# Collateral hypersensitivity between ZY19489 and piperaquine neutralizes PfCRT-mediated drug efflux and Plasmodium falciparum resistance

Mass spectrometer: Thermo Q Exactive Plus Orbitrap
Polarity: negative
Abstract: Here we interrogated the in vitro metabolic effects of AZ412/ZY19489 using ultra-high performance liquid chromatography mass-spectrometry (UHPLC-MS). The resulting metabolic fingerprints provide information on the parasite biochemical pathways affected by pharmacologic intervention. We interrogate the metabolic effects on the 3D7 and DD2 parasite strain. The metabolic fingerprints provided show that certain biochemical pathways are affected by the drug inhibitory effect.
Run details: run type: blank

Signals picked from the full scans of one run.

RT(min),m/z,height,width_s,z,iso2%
13.79,305.103,8.6e4,10,-,-
13.79,217.089,8.2e4,14,-,-
13.79,254.104,8.0e4,6,-,-
13.79,261.096,6.7e4,11,-,-
13.80,189.077,1.1e5,5,-,-
13.85,218.103,8.9e4,13,-,-
13.85,179.015,8.6e4,10,-,-
13.86,158.082,1.4e5,18,-,-
13.86,174.085,9.1e4,16,-,-
13.86,219.124,7.7e4,46,-,-
13.86,222.114,6.9e4,9,-,-
13.87,178.018,6.6e4,11,-,-
13.90,221.023,1.6e5,101,1,-
13.90,157.051,8.2e4,22,-,-
13.90,175.061,7.4e4,13,-,-
13.90,264.034,6.8e4,76,-,-
13.90,176.020,5.7e4,104,-,-
13.91,165.038,6.8e4,143,-,-
13.93,195.027,2.0e5,108,-,-
13.93,262.038,1.5e5,64,-,-
13.93,238.038,1.3e5,102,-,-
13.93,219.030,1.1e5,96,-,-
13.93,131.014,1.0e5,107,-,-
13.94,232.155,4.6e5,26,-,-
13.94,220.027,2.0e5,102,-,-
13.94,261.042,9.1e4,57,-,-
13.95,271.119,7.5e4,6,-,-
13.95,204.124,5.8e4,51,-,-
13.96,151.020,2.2e5,160,-,-
13.96,194.030,1.8e5,108,-,-
13.96,219.028,1.5e5,58,1,25
13.96,239.034,1.1e5,96,-,-
13.96,263.035,9.6e4,57,-,-
13.96,178.018,6.7e4,6,-,-
13.96,237.041,5.9e4,101,-,-
13.98,218.031,1.9e5,67,-,-
13.98,150.024,1.6e5,166,-,-
13.98,242.176,1.1e5,15,-,-
13.98,179.015,1.0e5,9,-,-
13.98,217.035,9.9e4,34,-,-
